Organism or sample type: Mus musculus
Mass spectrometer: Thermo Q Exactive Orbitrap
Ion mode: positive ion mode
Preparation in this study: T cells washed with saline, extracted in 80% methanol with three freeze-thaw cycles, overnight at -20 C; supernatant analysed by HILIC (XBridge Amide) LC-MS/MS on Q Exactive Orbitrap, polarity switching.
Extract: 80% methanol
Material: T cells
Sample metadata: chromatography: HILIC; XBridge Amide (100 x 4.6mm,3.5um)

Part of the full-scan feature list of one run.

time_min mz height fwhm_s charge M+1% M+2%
8.86 426.037 6.2e4 7 - - -
8.86 348.929 5.5e4 7 - - -
8.86 274.104 4.3e4 7 - - -
8.86 332.955 4.2e4 8 - - -
8.86 263.067 3.6e4 10 - - -
8.86 378.130 3.5e4 8 - - -
8.86 203.932 3.2e4 15 - - -
8.86 362.120 2.7e4 10 - - -
8.86 104.053 2.3e4 85 - - -
8.89 160.034 3.6e5 12 - - -
8.89 117.068 3.2e5 20 1 9 -
8.89 248.149 1.3e5 24 - - -
8.89 174.123 1.0e5 20 - - -
8.89 221.042 5.7e4 7 - - -
8.89 132.113 5.6e4 37 - - -
8.89 299.232 3.5e4 25 - - -
8.89 166.092 3.5e4 44 - - -
8.89 255.065 3.5e4 20 - - -
8.89 183.043 2.9e4 10 - - -
8.89 396.413 2.5e4 27 - - -
8.89 243.918 2.2e4 8 - - -
8.91 176.008 5.0e5 14 1 6 7
8.91 191.982 2.5e5 14 - - -
8.91 154.026 1.4e5 10 - - -
8.91 116.056 1.3e5 12 - - -
8.91 243.170 1.0e5 17 - - -
8.91 116.078 9.6e4 20 - - -
8.91 138.052 9.1e4 10 - - -
8.91 132.085 6.7e4 20 - - -
8.91 116.081 6.5e4 15 - - -
8.91 116.059 6.1e4 20 - - -
8.91 116.061 6.1e4 17 - - -
8.91 259.892 3.2e4 8 - - -
8.91 193.980 2.9e4 12 - - -
8.91 152.047 2.6e4 26 - - -
8.91 242.174 2.5e4 58 - - -
8.91 269.039 2.5e4 12 - - -
8.91 258.011 2.2e4 8 - - -
8.91 196.108 2.0e4 8 - - -
8.94 116.085 1.3e5 20 - - -
8.94 145.133 8.9e4 251 - - -
8.94 116.105 4.3e4 12 - - -
8.94 156.042 3.9e4 15 - - -
8.94 116.089 3.7e4 15 - - -
8.94 308.217 2.9e4 27 - - -
8.94 198.123 2.7e4 44 - - -
8.94 255.170 2.4e4 19 - - -
8.94 170.129 2.4e4 56 - - -
8.97 118.122 4.4e5 15 1 6 -
8.97 127.050 2.3e5 19 - - -
8.97 112.896 1.9e5 44 - - -
8.97 96.922 1.4e5 48 - - -
8.97 117.077 6.2e4 17 - - -
8.97 98.919 4.3e4 48 - - -
8.97 216.001 3.2e4 7 - - -
8.97 116.052 3.1e4 17 - - -
8.97 249.940 3.0e4 8 - - -
8.97 160.108 2.2e4 12 - - -
8.97 271.165 2.0e4 31 - - -
9.00 285.013 3.2e4 12 - - -
9.00 298.096 2.6e4 17 - - -
9.00 261.144 2.5e4 20 - - -
9.00 174.149 2.2e4 12 - - -
9.00 140.070 2.1e4 34 - - -
9.00 200.128 1.9e4 38 - - -
9.00 138.055 1.8e4 10 - - -
9.03 414.214 5.6e4 32 - - -
9.03 394.289 5.6e4 27 - - -
9.03 158.092 4.4e4 20 - - -
9.03 393.172 3.9e4 29 - - -
9.03 435.315 3.0e4 12 - - -
9.03 216.097 2.5e4 29 - - -
9.03 159.076 2.2e4 21 - - -
9.03 175.131 2.2e4 26 - - -
9.06 132.097 3.0e5 31 - - -
9.06 186.149 2.0e5 15 - - -
9.06 204.134 8.5e4 14 - - -
9.06 132.084 6.5e4 14 - - -
9.06 306.129 6.4e4 17 - - -
9.06 327.263 4.2e4 15 - - -
9.06 280.899 3.7e4 15 - - -
9.06 138.919 2.7e4 32 - - -
9.06 299.196 2.5e4 15 - - -
9.06 148.172 2.2e4 14 - - -
9.06 245.149 2.1e4 27 - - -
9.06 103.087 2.1e4 20 - - -
9.06 130.097 2.1e4 29 - - -
9.06 170.854 2.0e4 31 - - -
9.06 289.186 1.8e4 26 - - -
9.09 285.217 3.8e5 19 1 16 -
9.09 206.966 3.2e5 10 - - -
9.09 215.139 2.5e5 24 1 10 -
9.09 222.940 2.1e5 9 - - -
9.09 190.992 1.3e5 15 - - -
9.09 241.154 1.1e5 22 - - -
9.09 390.944 5.7e4 9 - - -
9.09 244.922 5.2e4 15 - - -
9.09 374.969 4.7e4 12 - - -
9.09 228.948 4.2e4 15 - - -
9.09 83.058 3.7e4 31 - - -
9.09 224.938 3.6e4 10 - - -
9.09 222.112 2.7e4 27 - - -
9.09 208.964 2.4e4 12 - - -
9.09 260.896 2.4e4 12 - - -
9.09 245.160 1.9e4 9 - - -
9.09 247.166 1.9e4 26 - - -
9.09 282.896 1.9e4 12 - - -
9.11 434.312 1.1e5 36 - - -
9.11 143.081 6.3e4 290 - - -
9.11 206.048 6.2e4 12 - - -
9.11 187.144 3.9e4 20 - - -
9.11 208.133 2.5e4 10 - - -
9.11 269.185 2.3e4 14 - - -
9.11 140.001 2.1e4 38 - - -
9.11 236.139 2.0e4 12 - - -
9.11 190.127 1.9e4 10 - - -
9.14 288.074 3.9e5 17 1 8 -
9.14 218.943 1.2e5 39 - - -
9.14 223.165 8.1e4 15 - - -
9.14 104.103 5.3e4 8 - - -
9.14 326.030 4.9e4 19 - - -
9.14 166.950 4.5e4 44 - - -
9.14 310.056 3.8e4 17 - - -
9.14 118.092 3.7e4 32 - - -
9.14 348.012 3.2e4 14 - - -
9.14 107.083 3.2e4 17 - - -
9.14 161.993 2.3e4 31 - - -
9.14 285.180 2.1e4 15 - - -
9.14 213.113 2.0e4 19 - - -
9.14 222.123 1.9e4 15 - - -
9.17 146.019 1.2e5 43 - - -
9.20 481.338 5.3e4 15 - - -
9.20 178.971 3.4e4 10 - - -
9.20 166.093 3.2e4 70 - - -
9.20 194.945 2.9e4 8 - - -
9.20 216.927 2.6e4 10 - - -
9.20 135.003 2.6e4 44 - - -
9.20 89.083 2.1e4 14 - - -
9.23 271.201 1.6e5 22 1 16 -
9.23 202.969 1.2e5 39 - - -
9.23 257.185 7.6e4 22 - - -
9.23 122.964 5.0e4 39 - - -
9.23 144.042 4.9e4 15 - - -
9.23 288.195 2.3e4 15 - - -
9.23 237.181 2.3e4 7 - - -
9.23 220.133 2.1e4 24 - - -
9.23 100.039 2.0e4 17 - - -
9.23 180.086 1.9e4 34 - - -
9.26 106.082 6.4e4 17 - - -
9.26 150.976 5.2e4 43 - - -
9.26 155.154 2.2e4 22 - - -
9.26 96.928 2.1e4 26 - - -
9.26 218.138 1.8e4 12 - - -
9.31 180.987 2.7e4 32 - - -
9.31 378.132 2.6e4 15 - - -
9.31 237.979 2.1e4 19 - - -
9.31 192.039 1.9e4 24 - - -
9.34 104.992 3.3e5 46 - - -
9.34 393.285 2.5e5 7 - - -
9.34 479.358 2.5e5 10 - - -
9.34 78.956 1.5e5 44 - - -
9.34 94.930 1.3e5 44 - - -
9.34 114.893 5.1e4 43 - - -
9.34 104.095 4.7e4 14 - - -
9.34 62.982 2.9e4 49 - - -
9.34 104.116 2.7e4 24 - - -
9.34 65.019 2.4e4 58 - - -
9.34 212.139 2.0e4 20 - - -
9.37 132.097 2.8e5 31 - - -
9.37 132.108 2.3e5 32 - - -
9.37 160.901 1.8e5 36 - - -
9.37 104.111 1.4e5 17 - - -
9.37 144.927 1.3e5 39 - - -
9.37 105.104 1.0e5 34 - - -
9.37 132.110 1.0e5 94 - - -
9.37 176.875 7.3e4 14 - - -
9.37 104.113 6.3e4 19 - - -
9.37 128.954 5.6e4 19 - - -
9.37 132.111 5.4e4 26 - - -
9.37 203.102 2.8e4 60 - - -
9.37 374.130 2.7e4 12 - - -
9.37 162.899 2.7e4 24 - - -
9.37 243.183 2.0e4 10 - - -
9.37 218.860 1.9e4 7 - - -
9.40 310.113 6.6e4 20 - - -
9.40 234.917 4.2e4 34 - - -
9.40 152.888 2.6e4 19 - - -
9.40 82.945 2.2e4 17 - - -
9.43 118.082 6.7e4 49 - - -
9.43 195.149 2.1e4 19 - - -
9.48 393.285 5.1e5 19 1 19 -
9.48 479.358 3.6e5 14 1 24 -
9.48 104.111 2.1e5 19 - - -
9.48 104.104 1.9e5 12 - - -
9.48 186.995 5.7e4 39 - - -
9.48 104.095 5.0e4 26 - - -
9.48 166.080 3.8e4 44 - - -
9.48 83.063 3.1e4 20 - - -
9.48 180.102 2.1e4 14 - - -
9.48 172.108 1.8e4 20 - - -
9.51 148.114 6.4e4 37 - - -
9.51 122.945 5.9e4 46 - - -
9.51 243.897 3.3e4 20 - - -
9.51 227.923 2.8e4 19 - - -
9.51 106.971 2.0e4 29 - - -
9.54 434.311 1.7e5 17 - - -
9.54 316.940 3.6e4 20 - - -
9.54 111.025 2.5e4 15 - - -
9.57 139.097 6.9e4 15 - - -
9.57 185.938 5.3e4 20 - - -
9.57 190.127 2.2e4 24 - - -
9.60 146.171 4.6e4 20 - - -
9.60 110.031 3.8e4 15 - - -
9.60 596.075 3.1e4 20 - - -
9.63 247.140 2.2e5 10 - - -
9.63 214.191 1.0e5 19 - - -
9.63 132.060 8.1e4 10 - - -
9.63 170.092 6.5e4 19 - - -
9.63 278.984 6.2e4 17 - - -
9.63 134.019 5.7e4 22 - - -
9.63 146.159 5.4e4 24 - - -
9.63 575.096 4.0e4 22 - - -
9.63 110.023 3.8e4 12 - - -
9.63 259.238 3.8e4 19 - - -
9.63 104.114 2.4e4 8 - - -
9.63 245.233 2.3e4 34 - - -
9.63 174.087 2.2e4 10 - - -
9.63 184.181 2.0e4 14 - - -
9.65 132.097 3.0e5 49 - - -
9.65 169.965 1.0e5 20 - - -
9.65 350.101 5.6e4 19 - - -
9.65 273.180 2.5e4 14 - - -
9.65 227.081 2.0e4 27 - - -
9.68 227.139 2.0e5 41 - - -
9.68 132.061 1.2e5 15 - - -
9.68 153.991 1.1e5 20 - - -
9.68 147.162 8.0e4 29 - - -
9.68 132.118 7.4e4 8 - - -
9.68 284.992 3.3e4 17 - - -
9.68 339.983 3.1e4 14 - - -
9.68 380.147 3.0e4 17 - - -
9.68 247.166 2.3e4 66 - - -
9.68 245.186 2.0e4 34 - - -
9.71 198.209 4.0e5 22 - - -
9.71 349.117 2.4e5 20 1 15 -
9.71 92.016 1.6e5 19 - - -
9.71 233.076 1.2e5 19 - - -
9.71 241.154 9.5e4 39 - - -
9.71 263.010 7.6e4 15 - - -
9.71 225.207 6.0e4 24 - - -
9.71 111.026 5.2e4 12 - - -
9.71 217.118 5.1e4 24 - - -
9.71 465.306 4.3e4 24 - - -
9.71 170.021 4.1e4 15 - - -
9.71 431.386 3.4e4 20 - - -
9.71 132.142 3.0e4 39 - - -
9.71 165.966 2.9e4 14 - - -
9.71 137.065 2.5e4 44 - - -
9.71 289.186 2.1e4 20 - - -
9.71 351.068 1.8e4 7 - - -
9.74 300.966 5.1e4 19 - - -
9.74 255.058 3.5e4 12 - - -
9.74 68.049 2.5e4 10 - - -
9.74 220.133 2.3e4 15 - - -
9.74 212.139 1.9e4 13 - - -
9.77 574.093 2.3e5 19 - - -
9.77 133.073 1.3e5 7 - - -
9.77 132.087 1.1e5 19 - - -
9.77 132.084 7.8e4 42 - - -
9.77 228.142 2.9e4 46 - - -
9.77 175.131 2.6e4 19 - - -
9.79 91.058 4.2e5 22 1 14 -
9.79 131.082 2.7e5 24 - - -
9.79 149.993 7.3e4 20 - - -
9.79 133.062 7.2e4 15 - - -
9.79 91.052 5.5e4 15 - - -
9.79 259.176 5.1e4 184 - - -
9.79 176.029 4.6e4 14 - - -
9.79 114.055 4.2e4 64 - - -
9.79 285.048 2.7e4 14 - - -
9.79 112.076 2.3e4 58 - - -
9.79 130.097 2.3e4 42 - - -
9.79 295.197 2.2e4 10 - - -
9.79 61.053 2.2e4 22 - - -
9.82 191.125 3.7e5 13 - - -
9.82 282.119 1.5e5 13 - - -
9.82 132.061 1.3e5 15 - - -
9.82 177.134 1.1e5 19 - - -
9.82 132.088 1.1e5 7 - - -
9.82 193.008 9.5e4 10 - - -
9.82 187.107 9.2e4 27 - - -
9.82 159.168 7.2e4 25 - - -
9.82 118.082 7.1e4 41 - - -
9.82 273.217 5.7e4 15 - - -
9.82 263.146 5.0e4 17 - - -
9.82 132.137 4.1e4 22 - - -
9.82 192.003 3.3e4 19 - - -
9.82 90.065 3.0e4 15 - - -
9.82 287.243 2.9e4 27 - - -
9.82 165.113 2.8e4 98 - - -
9.82 204.226 2.8e4 25 - - -
9.82 249.155 2.5e4 13 - - -
9.82 148.116 2.3e4 10 - - -
9.82 137.046 2.3e4 32 - - -
9.82 168.093 2.2e4 30 - - -
9.82 284.079 1.9e4 17 - - -
9.85 170.032 2.6e5 17 - - -
9.85 134.117 2.5e5 25 - - -
9.85 257.185 1.6e5 22 1 15 -
9.85 322.106 1.5e5 19 - - -
9.85 208.982 1.1e5 19 - - -
9.85 175.107 1.0e5 34 - - -
9.85 132.119 6.2e4 17 - - -
9.85 132.055 6.0e4 19 - - -
9.85 132.126 5.6e4 22 - - -
9.85 170.117 4.9e4 57 - - -
9.85 224.956 3.8e4 15 - - -
9.85 313.248 3.2e4 17 - - -
9.85 129.074 3.2e4 25 - - -
9.85 216.122 2.1e4 15 - - -
9.88 154.058 1.3e5 17 - - -
9.88 666.131 9.6e4 15 1 31 -
9.88 132.073 8.9e4 24 - - -
9.88 380.111 5.2e4 17 - - -
9.88 786.160 4.1e4 13 - - -
9.88 164.029 4.0e4 10 - - -
9.88 215.223 2.2e4 25 - - -
9.88 130.142 2.0e4 20 - - -
9.91 263.087 5.9e4 17 - - -
9.91 190.130 5.4e4 17 - - -
9.91 161.107 2.1e4 10 - - -
9.93 132.082 1.1e5 20 - - -
9.93 396.413 2.5e4 22 - - -
9.93 208.133 2.5e4 22 - - -
9.93 190.086 2.4e4 15 - - -
9.93 61.059 2.4e4 17 - - -
9.96 95.060 5.0e5 61 - - -
9.96 133.073 1.7e5 13 - - -
9.96 434.312 1.5e5 25 - - -
9.96 162.105 1.1e5 17 - - -
9.96 178.122 1.0e5 40 - - -
9.96 255.064 1.0e5 19 - - -
9.96 451.327 1.0e5 19 - - -
9.96 207.145 4.4e4 8 - - -
9.96 91.095 4.2e4 22 - - -
9.96 83.058 3.4e4 61 - - -
9.96 216.948 3.3e4 12 - - -
9.96 323.109 2.3e4 10 - - -
9.99 178.992 3.8e5 15 - - -
9.99 156.102 3.1e5 17 - - -
9.99 210.940 2.9e5 15 - - -
9.99 350.969 1.9e5 12 - - -
9.99 251.069 1.9e5 19 - - -
9.99 366.943 1.6e5 12 - - -
9.99 244.094 7.9e4 10 - - -
9.99 334.995 6.7e4 12 - - -
9.99 259.201 4.8e4 12 - - -
9.99 232.922 4.2e4 14 - - -
9.99 163.109 3.8e4 13 - - -
9.99 356.977 3.1e4 10 - - -
9.99 135.084 3.1e4 144 - - -
9.99 75.100 2.8e4 87 - - -
9.99 186.112 2.6e4 61 - - -
9.99 200.068 2.6e4 13 - - -
9.99 160.133 2.4e4 10 - - -
9.99 130.123 2.2e4 15 - - -
9.99 136.021 2.1e4 17 - - -
10.02 162.119 9.1e4 17 - - -
10.02 162.118 7.3e4 17 - - -
10.02 404.899 6.8e4 12 - - -
10.02 382.917 4.3e4 12 - - -
10.02 116.107 3.4e4 84 - - -
10.02 233.149 2.3e4 27 - - -
10.05 74.060 5.2e5 295 - - -
10.05 388.925 1.3e5 12 - - -
10.05 372.951 8.9e4 12 - - -
10.05 128.082 5.7e4 116 - - -
10.05 212.938 5.5e4 14 - - -
10.05 166.093 3.7e4 25 - - -
10.05 178.086 3.5e4 19 - - -
10.05 242.174 3.1e4 13 - - -
10.05 544.928 3.1e4 10 - - -
10.05 200.139 3.0e4 15 - - -
10.05 560.902 3.0e4 8 - - -
10.05 269.107 2.5e4 30 - - -
10.05 142.122 2.3e4 15 - - -
10.05 152.118 2.2e4 15 - - -
10.05 244.119 2.0e4 15 - - -
10.08 132.096 2.5e5 12 - - -
10.08 193.154 9.8e4 19 - - -
10.08 114.031 9.3e4 12 - - -
10.08 176.139 7.2e4 39 - - -
10.08 98.058 5.6e4 12 - - -
10.08 134.129 4.6e4 8 - - -
10.08 384.114 4.5e4 17 - - -
10.08 220.117 3.8e4 42 - - -
10.08 180.003 3.7e4 7 - - -
10.08 146.171 3.1e4 8 - - -
10.08 326.107 2.7e4 20 - - -
10.10 132.120 5.9e4 25 - - -
